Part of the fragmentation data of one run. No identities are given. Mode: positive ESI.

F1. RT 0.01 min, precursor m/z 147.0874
133.0730: 10; 132.0684: 100; 131.0599: 41; 119.0595: 13; 104.0477: 4

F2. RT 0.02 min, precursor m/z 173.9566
172.0930: 3; 157.0742: 3; 150.9687: 3; 146.9756: 3; 145.0744: 16; 142.9629: 6; 139.0018: 5; 138.9487: 4; 133.0742: 7; 132.0682: 100; 131.0610: 31; 125.9041: 4; 119.0599: 12; 116.9341: 4; 113.9624: 3; 113.9348: 3; 98.9739: 3; 92.0465: 6

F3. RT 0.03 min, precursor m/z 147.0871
133.0695: 8; 132.0690: 100; 131.0607: 63; 119.0606: 16; 117.9862: 2; 104.0492: 9; 92.0468: 3; 92.0197: 2; 82.9439: 2; 73.0263: 2

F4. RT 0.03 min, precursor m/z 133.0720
131.0726: 32; 131.0566: 47; 119.0569: 37; 118.0533: 32; 116.9259: 33; 104.0487: 37; 102.0341: 34; 92.0467: 100; 91.0437: 42; 73.9828: 34

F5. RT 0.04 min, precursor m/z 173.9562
159.0853: 4; 158.0761: 3; 155.0039: 4; 147.0796: 3; 146.0859: 6; 145.0787: 11; 143.9503: 3; 137.9963: 3; 133.0666: 6; 132.9585: 6; 132.0678: 100; 131.0603: 13; 120.0671: 3; 119.0633: 4; 104.0487: 3; 98.9736: 3; 49.0356: 3; 47.9897: 3

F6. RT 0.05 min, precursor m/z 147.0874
133.0697: 4; 132.0687: 100; 131.0606: 46; 120.0605: 3; 119.0596: 9; 104.0494: 9; 92.0506: 2

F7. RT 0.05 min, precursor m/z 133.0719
131.0582: 20; 118.9581: 26; 118.0513: 27; 116.0459: 22; 104.0487: 23; 93.0553: 57; 92.0473: 100; 90.9811: 26; 65.9772: 36

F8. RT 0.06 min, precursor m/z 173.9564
172.1138: 6; 160.0881: 5; 158.0886: 11; 157.0756: 5; 146.0825: 10; 145.0764: 21; 142.9551: 6; 133.9569: 5; 133.0725: 20; 132.0688: 100; 131.0619: 34; 119.0605: 13; 111.9818: 5; 109.0924: 5; 104.0478: 5; 98.9722: 5; 59.0838: 5; 59.0456: 6

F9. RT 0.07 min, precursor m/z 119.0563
119.0597: 100; 106.0606: 7; 92.0434: 13

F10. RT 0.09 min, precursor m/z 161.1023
146.0848: 20; 145.0754: 19; 145.0097: 9; 144.9666: 8; 141.0051: 8; 140.9201: 10; 133.0754: 22; 132.0983: 10; 132.0670: 100; 131.0599: 56; 121.0052: 9; 120.0669: 7; 119.0638: 13; 117.0851: 10; 116.9302: 9; 102.9946: 9; 98.9759: 8; 92.0446: 8

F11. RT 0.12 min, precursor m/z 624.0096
622.0294: 100; 558.0134: 4; 540.0042: 12; 477.9877: 5; 393.9706: 2; 331.9538: 2

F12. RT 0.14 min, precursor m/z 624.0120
622.0288: 100; 558.0173: 4; 540.0062: 11; 477.9895: 6; 475.9951: 3; 455.9846: 2; 413.9799: 2; 393.9702: 3; 331.9585: 2

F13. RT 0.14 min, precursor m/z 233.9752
199.9833: 13; 191.9717: 14; 174.9652: 14; 173.9688: 13; 169.0439: 15; 158.9955: 14; 158.9403: 15; 150.9666: 13; 149.9648: 24; 148.9804: 14; 142.9552: 21; 132.9608: 100; 131.9480: 24; 114.9471: 28; 98.9772: 26; 93.0547: 12; 92.0521: 14; 91.0740: 14

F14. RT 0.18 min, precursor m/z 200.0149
182.9738: 11; 176.9911: 11; 174.9772: 13; 167.0000: 14; 159.0733: 11; 158.9728: 13; 157.9756: 15; 146.9510: 13; 144.9594: 13; 140.9574: 15; 136.9583: 22; 134.0283: 13; 121.0823: 11; 118.9582: 11; 116.9809: 19; 98.9930: 27; 98.9744: 100; 92.0541: 14

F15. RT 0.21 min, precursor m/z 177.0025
175.1232: 18; 146.0803: 3; 145.0780: 3; 143.0144: 3; 134.9937: 3; 133.0721: 5; 132.0681: 25; 131.0608: 7; 119.0819: 2; 116.9859: 8; 104.0489: 2; 98.9748: 100; 97.0153: 2; 79.8935: 2; 68.0186: 2; 58.0777: 2

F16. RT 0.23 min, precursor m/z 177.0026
175.1245: 17; 174.9959: 3; 146.0773: 4; 145.0777: 7; 143.0125: 3; 134.9878: 3; 133.0750: 5; 132.0668: 31; 131.0602: 7; 128.0938: 3; 124.9200: 3; 117.0100: 3; 116.9870: 7; 114.9595: 3; 101.0101: 4; 98.9741: 100; 87.9353: 3; 83.8904: 3

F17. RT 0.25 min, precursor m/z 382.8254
336.8597: 7; 322.8351: 8; 320.8372: 10; 318.8457: 54; 301.8319: 8; 300.8370: 55; 284.8481: 7; 275.8452: 8; 258.9219: 8; 254.9378: 10; 242.9058: 7; 240.9146: 25; 237.2898: 7; 232.0745: 7; 219.0221: 6; 180.8938: 9; 164.9212: 100; 104.9928: 7

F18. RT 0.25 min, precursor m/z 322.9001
306.8772: 8; 271.9290: 7; 258.9203: 14; 242.9565: 6; 240.9132: 8; 221.0099: 7; 219.0258: 5; 201.0153: 16; 190.9021: 6; 184.9999: 7; 182.8923: 16; 180.8957: 33; 166.9153: 5; 165.9253: 6; 164.9210: 100; 140.9889: 6; 98.9743: 6; 92.0581: 6

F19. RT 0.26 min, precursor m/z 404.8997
394.8535: 5; 324.8202: 10; 322.9152: 15; 322.8259: 21; 306.8550: 5; 303.8799: 4; 260.9036: 4; 258.9187: 9; 240.9102: 23; 240.8641: 4; 233.9078: 5; 226.7434: 5; 199.9867: 4; 182.8992: 6; 180.8959: 54; 166.9194: 11; 164.9213: 100; 104.9883: 5

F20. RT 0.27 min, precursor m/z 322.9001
262.9856: 13; 258.9119: 14; 241.9904: 7; 240.9038: 17; 224.9297: 7; 221.0247: 9; 203.0156: 8; 198.8550: 7; 192.9960: 7; 187.8808: 7; 180.9244: 12; 180.8968: 30; 166.9146: 9; 165.1833: 7; 164.9220: 100; 104.9956: 15; 101.9741: 8; 98.9702: 11

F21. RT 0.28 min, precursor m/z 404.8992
380.8224: 4; 340.9215: 6; 322.9100: 5; 307.9144: 4; 306.8486: 9; 262.9863: 9; 258.9200: 11; 246.9299: 4; 242.9112: 4; 240.9105: 19; 204.9867: 4; 182.8932: 8; 180.8957: 26; 166.9163: 8; 165.0107: 6; 164.9220: 100; 164.8717: 4; 104.9923: 9

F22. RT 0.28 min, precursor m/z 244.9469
234.8851: 5; 232.9205: 7; 203.9432: 5; 179.0375: 6; 164.9224: 100; 161.0271: 11; 145.0196: 12; 144.0275: 6; 143.0218: 8; 124.0246: 13; 119.0225: 6; 118.9910: 7; 105.0025: 7; 102.9746: 7; 101.0078: 20; 98.9796: 9; 98.0701: 8; 93.0722: 7

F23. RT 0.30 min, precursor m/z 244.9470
224.9471: 11; 205.9671: 9; 181.0932: 10; 181.0344: 10; 166.9359: 11; 164.9212: 100; 163.0280: 9; 162.0342: 17; 161.0510: 11; 161.0287: 28; 144.0226: 11; 143.0238: 17; 142.0420: 9; 119.0160: 10; 102.9675: 10; 102.0144: 11; 101.0069: 23; 98.9726: 21

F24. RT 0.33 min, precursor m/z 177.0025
175.1250: 58; 157.9744: 4; 154.9918: 4; 146.0832: 8; 145.0784: 24; 133.0703: 9; 132.0681: 100; 131.0865: 4; 131.0614: 45; 131.0022: 5; 126.9731: 5; 119.0551: 4; 116.9841: 9; 101.0384: 4; 99.9757: 5; 98.9749: 63; 53.0693: 5; 49.9564: 4

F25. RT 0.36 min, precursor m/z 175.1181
158.0947: 5; 156.9985: 4; 146.0812: 10; 145.1008: 5; 145.0765: 19; 141.9726: 5; 133.0713: 15; 132.0956: 5; 132.0687: 100; 131.9598: 5; 131.0593: 33; 127.0178: 6; 121.0036: 5; 119.0598: 19; 110.9092: 5; 105.9214: 4; 104.0501: 11; 98.9739: 16

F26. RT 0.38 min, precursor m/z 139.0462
122.0424: 7; 121.0873: 4; 121.0396: 100; 119.0320: 2; 115.0051: 2; 108.0797: 9; 107.0665: 4; 106.9369: 2; 105.9582: 2; 104.9147: 2; 95.0664: 2; 94.0476: 4; 93.0435: 76; 92.9608: 2; 91.9054: 3; 85.0417: 2; 84.9134: 3; 75.9042: 2

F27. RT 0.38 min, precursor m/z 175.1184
159.0934: 7; 157.0757: 5; 146.0830: 8; 145.0786: 11; 134.0744: 4; 133.0732: 9; 132.0683: 100; 132.0260: 6; 131.0604: 31; 128.8826: 5; 121.0430: 5; 119.0616: 5; 106.0667: 7; 105.0546: 6; 104.0447: 5; 98.9763: 6; 85.8745: 5; 74.9077: 4

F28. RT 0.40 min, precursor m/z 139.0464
125.0800: 3; 122.0439: 5; 121.0890: 11; 121.0395: 100; 119.0755: 3; 108.0821: 3; 102.9060: 2; 94.0469: 7; 93.0449: 48; 93.0203: 2; 92.8727: 5; 92.0521: 3; 78.9030: 3; 78.0047: 2; 66.0016: 2; 56.9721: 4

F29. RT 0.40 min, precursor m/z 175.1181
173.1148: 4; 165.7946: 4; 158.0854: 5; 157.0883: 5; 145.0757: 17; 142.9973: 9; 139.0076: 5; 133.0730: 17; 132.0689: 100; 132.0467: 5; 131.0602: 55; 128.9640: 4; 124.9890: 12; 119.0591: 4; 98.9767: 9; 92.0504: 5; 49.9662: 5; 45.0373: 5

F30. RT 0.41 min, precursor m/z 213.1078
211.0988: 55; 210.0912: 7; 198.0969: 10; 197.0932: 16; 196.0882: 100; 195.0800: 14; 194.0745: 9; 186.1040: 10; 184.0868: 12; 181.0680: 6; 179.0609: 9; 170.0755: 14; 169.0773: 51; 168.0691: 11; 167.0629: 9; 145.0780: 12; 132.0684: 18; 95.0589: 7

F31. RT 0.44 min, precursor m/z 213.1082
213.1103: 15; 211.0981: 100; 210.0905: 11; 197.0916: 28; 196.0874: 80; 195.0804: 18; 194.0721: 17; 186.1043: 12; 184.0876: 20; 183.0789: 9; 179.0591: 11; 170.0722: 11; 169.0761: 48; 168.0695: 14; 167.0609: 22; 156.0668: 14; 145.0771: 11; 132.0671: 15

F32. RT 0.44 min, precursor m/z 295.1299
224.1129: 15; 223.1092: 100; 206.1028: 3; 205.0980: 20; 187.0876: 14; 175.0874: 9; 161.0713: 6; 159.0914: 10; 158.0845: 2; 157.0750: 2; 145.0768: 7; 133.0762: 10; 132.0683: 4; 131.0598: 3

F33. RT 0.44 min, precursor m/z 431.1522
311.1182: 8; 282.1687: 8; 270.1479: 9; 270.1202: 22; 269.1139: 100; 268.9208: 7; 251.1016: 30; 244.8659: 7; 240.9700: 9; 233.0899: 8; 215.0803: 12; 205.1001: 7; 191.0817: 8; 164.9189: 10; 162.0738: 9; 161.0701: 48; 159.0570: 12; 127.0387: 8

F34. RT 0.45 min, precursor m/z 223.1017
205.0992: 14; 187.0863: 19; 175.0880: 12; 170.0810: 5; 169.0782: 7; 161.0711: 6; 160.0939: 5; 159.0925: 17; 158.0807: 9; 157.0768: 13; 150.0739: 8; 149.0726: 34; 145.0767: 13; 141.1160: 5; 133.0740: 12; 132.0649: 20; 131.0603: 100; 119.0588: 10

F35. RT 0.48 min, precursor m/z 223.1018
205.0982: 55; 188.0933: 11; 187.0885: 100; 175.0861: 63; 169.0781: 30; 161.0724: 25; 160.0951: 14; 159.0932: 76; 159.0571: 14; 158.0835: 41; 157.0764: 27; 156.0669: 17; 149.0711: 15; 145.0755: 81; 133.0741: 38; 132.0690: 95; 131.0602: 74; 119.0646: 13

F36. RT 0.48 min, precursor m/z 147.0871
145.0758: 4; 134.0721: 4; 133.0743: 10; 132.8247: 3; 132.0685: 100; 131.0617: 74; 130.9452: 4; 121.0648: 4; 119.0597: 17; 108.0482: 3; 104.0496: 13; 96.0637: 4; 92.9665: 3; 86.0423: 3; 52.0613: 4

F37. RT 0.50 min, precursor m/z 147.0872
145.0799: 3; 133.9387: 2; 133.0724: 7; 133.0121: 4; 132.0685: 58; 131.0608: 100; 130.1069: 2; 128.0599: 2; 122.9010: 2; 122.1197: 3; 119.0598: 10; 106.0616: 3; 104.0487: 20; 103.0532: 2; 102.0303: 3; 53.0765: 2

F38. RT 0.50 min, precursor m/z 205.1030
176.0912: 7; 175.0879: 12; 173.0732: 6; 163.0897: 7; 161.0950: 4; 161.0708: 11; 160.0682: 6; 159.0945: 6; 149.0697: 7; 148.0620: 13; 147.0568: 18; 134.0780: 15; 133.0761: 100; 131.0620: 8; 130.0706: 5; 119.0602: 6; 108.0441: 6; 90.0032: 4

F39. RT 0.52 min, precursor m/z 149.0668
147.0927: 35; 145.0769: 2; 134.1026: 3; 133.0699: 5; 132.0690: 52; 131.0608: 100; 119.0585: 6; 106.0638: 3; 105.0519: 3; 104.0496: 19; 92.0466: 3

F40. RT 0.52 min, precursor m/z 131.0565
127.9699: 49; 118.0544: 60; 105.0493: 54; 104.0455: 68; 98.9721: 100; 92.0544: 56

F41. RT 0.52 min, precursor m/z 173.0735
151.0045: 5; 150.9752: 5; 147.0728: 5; 146.0846: 8; 145.0766: 22; 140.0763: 6; 133.0725: 15; 132.0679: 100; 131.0591: 32; 130.9862: 5; 125.0021: 5; 119.0623: 5; 108.9987: 5; 108.0712: 5; 100.9983: 4; 98.9800: 5; 95.0683: 4; 92.0485: 5

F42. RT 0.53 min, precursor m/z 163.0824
161.1124: 4; 146.0798: 7; 145.0770: 100; 133.0720: 4; 132.0684: 53; 131.0608: 22; 128.0496: 3; 119.0593: 5; 118.0637: 2; 104.0489: 3; 92.0485: 4

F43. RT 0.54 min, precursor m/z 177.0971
175.1241: 45; 161.0973: 5; 161.0726: 7; 160.0952: 13; 159.0921: 100; 157.0756: 5; 146.0833: 10; 145.0750: 11; 144.0755: 3; 133.0746: 15; 132.0678: 71; 131.0609: 69; 119.0609: 9; 115.0533: 3; 114.9548: 3; 104.0500: 3; 98.9735: 9; 90.0182: 3

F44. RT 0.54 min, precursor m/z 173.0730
171.0901: 6; 159.0957: 7; 155.9735: 4; 155.0026: 6; 150.0382: 5; 145.0771: 26; 139.0449: 5; 134.9508: 5; 133.0732: 8; 132.9585: 4; 132.0688: 100; 131.0598: 28; 131.0088: 4; 129.0195: 5; 111.0914: 4; 110.9740: 5; 104.0518: 4; 99.1006: 5

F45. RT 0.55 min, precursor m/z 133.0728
131.0604: 21; 119.0546: 8; 118.0527: 100; 117.0448: 5; 106.0648: 4; 93.0537: 5; 92.0481: 73; 91.0401: 7

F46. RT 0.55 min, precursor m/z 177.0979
175.1235: 23; 161.1101: 4; 160.0942: 16; 159.0918: 100; 159.0645: 12; 158.0839: 5; 157.0755: 4; 146.0851: 6; 145.0754: 14; 144.0700: 4; 133.0735: 13; 132.0680: 57; 131.0600: 47; 119.0617: 9; 104.0486: 7; 101.0042: 5; 98.9745: 13; 92.0474: 8

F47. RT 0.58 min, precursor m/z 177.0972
177.0991: 28; 175.1231: 45; 165.0822: 7; 159.0928: 24; 159.0656: 11; 148.0887: 7; 146.0795: 9; 145.0754: 19; 134.0790: 11; 133.0744: 38; 132.0689: 100; 131.0604: 37; 123.9681: 7; 119.0616: 22; 104.0474: 8; 98.9736: 29; 74.0513: 7; 70.8973: 7

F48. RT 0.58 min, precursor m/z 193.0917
176.0930: 6; 175.0903: 21; 173.0126: 6; 156.0604: 5; 154.9978: 8; 148.0605: 5; 147.0924: 16; 146.0835: 55; 145.0771: 100; 133.0759: 8; 132.9608: 8; 132.0686: 9; 131.0885: 5; 131.0605: 26; 129.0277: 5; 120.0636: 6; 119.0601: 31; 109.0302: 5

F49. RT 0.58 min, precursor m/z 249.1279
247.1462: 16; 233.1233: 4; 229.1370: 7; 178.1078: 9; 177.1036: 100; 175.0810: 4; 161.0680: 9; 160.0971: 11; 159.0925: 79; 158.0092: 5; 148.9369: 5; 145.0751: 7; 139.0566: 4; 133.0748: 9; 132.9645: 4; 131.0592: 8; 119.0634: 6; 118.0576: 4

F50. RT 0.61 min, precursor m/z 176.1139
159.0931: 7; 148.0960: 3; 147.0915: 31; 146.0823: 3; 145.0770: 5; 134.0782: 11; 133.0765: 100; 132.0687: 43; 131.0616: 10; 119.0612: 11; 106.0639: 3; 98.9726: 5; 92.0484: 6

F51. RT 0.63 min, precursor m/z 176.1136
160.0947: 2; 159.0918: 7; 148.0910: 3; 147.0924: 21; 146.0843: 4; 145.0752: 10; 134.0790: 10; 133.0762: 100; 132.0679: 54; 131.0613: 22; 120.0633: 4; 119.0596: 12; 106.0646: 4; 104.0476: 4; 98.9715: 5; 92.0491: 4; 91.0519: 3

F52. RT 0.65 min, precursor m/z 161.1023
159.0910: 9; 147.0983: 8; 146.0816: 15; 145.0771: 28; 144.0836: 8; 133.0695: 12; 132.0701: 100; 131.0610: 36; 125.0132: 8; 119.0643: 8; 117.0573: 8; 105.0595: 8; 104.0489: 8; 102.9906: 10; 98.9701: 7; 97.9932: 7; 91.9588: 10; 61.9036: 8

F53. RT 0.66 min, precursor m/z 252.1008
218.9117: 17; 215.1182: 21; 215.0832: 30; 192.8824: 22; 189.0381: 18; 187.0878: 62; 178.1096: 18; 162.0721: 24; 161.0752: 54; 159.0963: 19; 159.0534: 19; 145.0761: 35; 142.9560: 18; 136.0629: 100; 135.0329: 19; 133.0740: 33; 132.0644: 43; 131.0618: 20

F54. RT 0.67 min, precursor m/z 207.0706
205.1342: 17; 205.0996: 15; 189.0974: 7; 187.1227: 11; 171.0592: 9; 161.0731: 27; 160.0994: 20; 159.0913: 9; 147.0919: 8; 147.0548: 12; 146.0795: 12; 145.0766: 100; 143.0607: 15; 133.0755: 14; 132.0683: 60; 131.0603: 19; 119.0612: 17; 92.0499: 10

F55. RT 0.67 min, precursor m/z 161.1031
159.0973: 5; 152.9461: 3; 146.0839: 10; 145.1296: 4; 145.0762: 100; 144.0729: 3; 144.0344: 4; 143.0683: 5; 137.0264: 3; 133.0751: 4; 132.0685: 17; 131.1114: 4; 131.0818: 4; 131.0599: 10; 119.0603: 21; 118.0644: 4; 98.9740: 3; 92.0476: 6

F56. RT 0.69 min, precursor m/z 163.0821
161.1048: 3; 146.0802: 11; 145.0769: 100; 133.0734: 3; 132.0677: 4; 131.0614: 4; 120.0629: 2; 119.0591: 13; 93.0542: 3; 92.0479: 8

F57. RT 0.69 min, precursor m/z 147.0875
145.0737: 13; 133.0723: 8; 132.1288: 3; 132.0684: 100; 131.9072: 3; 131.0611: 61; 119.0600: 21; 118.0446: 3; 113.0048: 2; 106.0611: 2; 104.0467: 8; 102.0422: 3; 97.0309: 3; 95.0605: 3; 92.0464: 3; 75.0248: 2; 58.9753: 3; 58.9097: 3

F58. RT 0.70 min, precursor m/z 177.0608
175.1229: 2; 160.0954: 9; 159.0931: 100; 158.0847: 2; 146.0835: 3; 145.0768: 10; 133.0727: 3; 132.0678: 21; 131.0609: 33; 119.0608: 6; 118.0531: 3

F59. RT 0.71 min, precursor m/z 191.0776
174.0748: 5; 173.0726: 48; 146.0793: 4; 145.0771: 46; 132.0659: 13; 131.0614: 100; 119.0609: 2; 104.0493: 7

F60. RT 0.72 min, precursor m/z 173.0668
159.0923: 51; 146.0810: 6; 145.0762: 41; 144.0668: 4; 142.9503: 4; 133.0713: 5; 132.9575: 7; 132.0679: 69; 131.0603: 100; 128.0561: 4; 125.0441: 4; 119.0608: 17; 110.0541: 4; 104.0491: 8; 102.0340: 4; 99.0530: 5; 85.8670: 4; 62.9499: 4

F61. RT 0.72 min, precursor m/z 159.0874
146.0820: 21; 145.0748: 33; 144.8276: 14; 143.0627: 36; 133.0722: 16; 132.0666: 100; 131.9825: 16; 131.1180: 14; 131.0608: 89; 119.0592: 44; 118.0530: 21; 104.0496: 18; 102.0320: 14; 98.9743: 56; 92.0472: 15; 83.0797: 17; 75.0850: 16; 61.8987: 14

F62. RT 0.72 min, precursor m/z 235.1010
217.0973: 16; 206.1038: 8; 205.0978: 99; 188.0895: 21; 187.0871: 89; 175.0861: 71; 169.0784: 22; 161.0713: 18; 160.0966: 16; 159.0913: 87; 158.0835: 13; 157.0775: 26; 150.9716: 14; 146.0805: 13; 145.0766: 100; 133.0772: 19; 132.0678: 48; 131.0613: 37

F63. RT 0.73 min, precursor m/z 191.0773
174.1114: 2; 174.0751: 3; 173.1081: 25; 173.0723: 53; 159.0921: 3; 146.0828: 7; 145.0765: 44; 133.0754: 2; 132.0662: 13; 131.0611: 100; 119.0596: 3; 104.0489: 8

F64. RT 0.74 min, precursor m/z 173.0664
159.0920: 51; 158.0855: 6; 157.0742: 12; 157.0358: 8; 146.0841: 6; 145.0754: 24; 133.0751: 9; 132.1197: 6; 132.0688: 100; 131.9757: 6; 131.0603: 82; 130.0728: 10; 128.0125: 6; 123.0421: 6; 119.0616: 11; 118.0575: 6; 104.0485: 15; 92.0407: 5

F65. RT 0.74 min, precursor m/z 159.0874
156.0922: 13; 156.0704: 14; 145.1004: 11; 144.0844: 11; 143.0598: 24; 134.0757: 16; 133.0815: 13; 132.0676: 100; 131.0619: 71; 128.9525: 11; 119.0592: 22; 118.0520: 28; 106.0728: 11; 100.9003: 11; 98.9758: 10; 92.0466: 10; 90.9015: 11; 65.9239: 12

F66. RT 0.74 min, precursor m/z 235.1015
217.0977: 36; 205.0991: 54; 187.0883: 92; 175.0865: 45; 171.0926: 49; 169.0781: 29; 161.0716: 14; 160.0948: 13; 159.0913: 82; 158.0828: 19; 157.0773: 38; 156.0692: 21; 146.0850: 15; 145.0763: 100; 133.0755: 16; 132.0676: 47; 131.0592: 32; 98.9746: 18

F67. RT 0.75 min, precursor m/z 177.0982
160.0953: 11; 159.0931: 100; 158.0852: 4; 157.0766: 2; 145.0769: 8; 144.0688: 3; 133.0732: 5; 132.0683: 26; 131.0610: 41; 119.0602: 11; 118.0521: 4; 104.0491: 3; 92.0486: 2

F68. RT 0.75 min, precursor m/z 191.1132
174.1116: 14; 174.0745: 3; 173.1087: 100; 173.0727: 23; 160.0961: 3; 159.0922: 7; 158.0844: 7; 157.0762: 7; 147.0886: 3; 146.0838: 23; 145.0773: 46; 133.0757: 11; 132.0678: 21; 131.0611: 70; 120.0623: 3; 119.0608: 22; 106.0638: 3; 104.0503: 5

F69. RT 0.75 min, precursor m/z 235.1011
217.0997: 68; 205.0990: 34; 200.0912: 23; 199.0818: 73; 187.0900: 81; 175.0875: 48; 171.0914: 58; 169.0767: 50; 161.0704: 24; 159.0930: 99; 158.0844: 30; 157.0770: 60; 156.0669: 21; 146.0801: 34; 145.0777: 100; 132.0677: 57; 131.0594: 52; 98.9741: 51

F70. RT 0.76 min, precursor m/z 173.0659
159.0931: 15; 158.0871: 5; 157.0779: 8; 146.0809: 7; 145.0767: 100; 145.0074: 4; 143.9581: 4; 133.0740: 10; 132.0686: 71; 132.0464: 4; 131.0602: 22; 130.0275: 4; 119.0597: 14; 118.0683: 4; 117.0607: 4; 111.0810: 5; 98.9746: 6; 53.9816: 4

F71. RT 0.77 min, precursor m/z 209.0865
193.0150: 3; 192.0842: 12; 191.0834: 100; 175.0458: 4; 163.0850: 3; 158.1568: 3; 150.8530: 4; 148.0525: 3; 142.9719: 4; 140.0222: 4; 137.0427: 4; 123.1083: 4; 122.0372: 4; 121.0390: 28; 119.0255: 3; 107.0521: 3; 106.8834: 4; 103.0451: 5

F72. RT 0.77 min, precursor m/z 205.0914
187.0874: 67; 186.1021: 11; 181.0343: 10; 175.9678: 12; 174.0763: 13; 163.0117: 12; 160.0968: 27; 159.0907: 93; 157.0861: 11; 147.0914: 13; 146.0803: 44; 145.0752: 100; 143.0005: 11; 133.0776: 19; 132.0620: 19; 131.0625: 19; 125.9622: 15; 119.0602: 10

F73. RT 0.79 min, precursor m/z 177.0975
175.1238: 12; 175.0882: 4; 160.0969: 6; 159.0926: 100; 158.0844: 5; 157.0734: 3; 146.0809: 9; 145.0767: 48; 133.0734: 5; 132.0686: 39; 131.0609: 32; 119.0601: 10; 118.0539: 4; 104.0485: 3; 98.9766: 7; 92.0493: 3

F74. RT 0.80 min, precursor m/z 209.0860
207.0785: 16; 205.8613: 12; 203.0605: 11; 201.0563: 11; 196.0762: 12; 194.0689: 11; 191.0836: 100; 189.1104: 11; 142.9528: 11; 137.0565: 11; 127.9541: 11; 123.0818: 11; 121.0394: 42; 119.0593: 18; 110.0792: 11; 106.0564: 11; 92.0522: 12; 73.0569: 13

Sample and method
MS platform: impact
Sample: method: injection 10 uL; material: sea spray aerosol; extract: aerosol headspace collection
Title: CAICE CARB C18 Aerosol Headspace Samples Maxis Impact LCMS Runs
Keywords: CAICE
